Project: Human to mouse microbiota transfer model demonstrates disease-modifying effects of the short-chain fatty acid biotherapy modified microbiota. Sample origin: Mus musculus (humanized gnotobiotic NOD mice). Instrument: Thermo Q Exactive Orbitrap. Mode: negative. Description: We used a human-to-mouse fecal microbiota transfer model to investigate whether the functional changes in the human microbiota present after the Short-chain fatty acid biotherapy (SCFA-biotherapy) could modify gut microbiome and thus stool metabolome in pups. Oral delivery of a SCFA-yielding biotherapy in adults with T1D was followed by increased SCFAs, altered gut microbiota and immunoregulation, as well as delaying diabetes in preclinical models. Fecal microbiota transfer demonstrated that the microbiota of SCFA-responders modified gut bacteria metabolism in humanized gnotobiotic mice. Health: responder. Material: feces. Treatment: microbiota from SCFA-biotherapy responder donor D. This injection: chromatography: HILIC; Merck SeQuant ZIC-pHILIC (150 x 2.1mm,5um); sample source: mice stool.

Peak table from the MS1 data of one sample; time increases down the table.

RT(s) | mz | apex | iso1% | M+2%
618 | 239.1036 | 2.9e5 | - | -
619 | 247.0932 | 2.1e6 | - | -
619 | 307.1299 | 7.0e5 | - | -
619 | 281.0664 | 6.3e5 | - | -
619 | 147.0662 | 5.9e5 | - | -
619 | 159.0662 | 5.7e5 | - | -
619 | 398.5763 | 3.6e5 | - | -
619 | 433.1133 | 3.2e5 | - | -
619 | 326.1079 | 2.9e5 | - | -
619 | 314.0879 | 2.9e5 | - | -
619 | 263.0776 | 7.2e5 | - | -
619 | 129.0192 | 4.9e5 | - | -
619 | 213.0076 | 3.7e5 | - | -
619 | 375.0867 | 2.9e5 | - | -
619 | 345.1299 | 2.8e5 | - | -
619 | 452.1409 | 2.6e5 | - | -
619 | 112.0403 | 2.6e5 | - | -
619 | 108.0454 | 2.6e5 | - | -
619 | 187.0245 | 2.6e5 | - | -
620 | 239.0672 | 2.6e6 | - | -
620 | 272.0773 | 2.3e6 | 11 | -
620 | 181.0367 | 2.0e6 | - | -
620 | 231.1236 | 7.2e5 | - | -
620 | 246.0876 | 4.8e5 | - | -
620 | 227.0669 | 2.5e5 | - | -
621 | 143.0349 | 2.1e6 | - | -
621 | 317.1359 | 1.2e6 | - | -
621 | 570.1340 | 5.9e5 | - | -
621 | 414.1403 | 5.4e5 | - | -
621 | 384.1153 | 4.1e5 | - | -
621 | 202.1139 | 4.0e5 | - | -
621 | 331.1089 | 3.7e5 | - | -
621 | 213.0772 | 3.5e5 | - | -
621 | 301.1050 | 3.3e5 | - | -
621 | 153.0301 | 3.3e5 | - | -
621 | 329.0875 | 3.2e5 | - | -
621 | 212.0000 | 3.0e5 | - | -
621 | 367.1484 | 2.9e5 | - | -
621 | 245.0300 | 2.8e5 | - | -
621 | 195.0556 | 2.6e5 | - | -
621 | 187.0363 | 2.5e5 | - | -
622 | 307.0853 | 7.3e5 | - | -
622 | 389.1554 | 6.9e5 | - | -
622 | 211.0614 | 5.2e5 | - | -
622 | 173.0106 | 4.5e5 | - | -
623 | 202.1034 | 2.5e6 | - | -
623 | 202.0355 | 2.2e6 | - | -
623 | 176.0465 | 8.8e5 | - | -
623 | 253.1309 | 4.4e5 | - | -
623 | 306.0976 | 4.4e5 | - | -
623 | 219.1754 | 3.5e5 | - | -
623 | 397.1611 | 3.3e5 | - | -
623 | 94.0296 | 3.2e5 | - | -
623 | 237.1244 | 3.1e5 | - | -
623 | 174.0032 | 2.6e5 | - | -
624 | 363.1410 | 5.1e5 | - | -
624 | 230.1144 | 4.9e5 | - | -
624 | 293.0880 | 4.0e5 | - | -
624 | 236.0556 | 3.3e5 | - | -
624 | 157.1234 | 2.9e5 | - | -
624 | 99.0450 | 2.8e5 | - | -
624 | 266.0780 | 2.6e5 | - | -
625 | 256.0938 | 9.8e5 | - | -
625 | 237.0985 | 6.8e5 | - | -
625 | 417.1509 | 6.8e5 | - | -
625 | 364.1248 | 6.2e5 | - | -
625 | 158.0640 | 5.7e5 | - | -
625 | 308.0806 | 5.4e5 | - | -
625 | 396.1290 | 5.3e5 | - | -
625 | 265.0930 | 5.0e5 | - | -
625 | 302.1690 | 4.8e5 | - | -
625 | 231.0871 | 4.3e5 | - | -
625 | 210.0884 | 3.4e5 | - | -
625 | 596.1316 | 3.2e5 | - | -
625 | 342.1494 | 3.1e5 | - | -
625 | 297.5630 | 2.6e5 | - | -
626 | 202.0875 | 1.8e6 | - | -
626 | 297.1090 | 1.5e6 | - | -
626 | 277.0389 | 5.9e5 | - | -
626 | 224.9843 | 5.1e5 | - | -
626 | 281.1140 | 5.0e5 | - | -
626 | 215.0666 | 3.8e5 | - | -
626 | 225.0373 | 3.3e5 | - | -
626 | 739.4955 | 2.7e5 | - | -
626 | 190.0510 | 2.5e5 | - | -
626 | 197.1184 | 2.5e5 | - | -
627 | 285.1091 | 2.5e6 | - | -
627 | 202.0463 | 1.6e6 | - | -
627 | 157.0505 | 1.1e6 | - | -
627 | 225.0571 | 6.9e5 | - | -
627 | 260.1137 | 5.6e5 | - | -
627 | 170.0459 | 4.1e5 | - | -
627 | 273.0968 | 3.8e5 | - | -
627 | 159.5352 | 3.6e5 | - | -
627 | 284.0964 | 3.1e5 | - | -
627 | 254.1033 | 3.1e5 | - | -
627 | 192.0877 | 3.0e5 | - | -
628 | 133.0505 | 2.8e6 | - | -
628 | 320.0774 | 9.0e5 | - | -
628 | 194.0459 | 8.5e5 | - | -
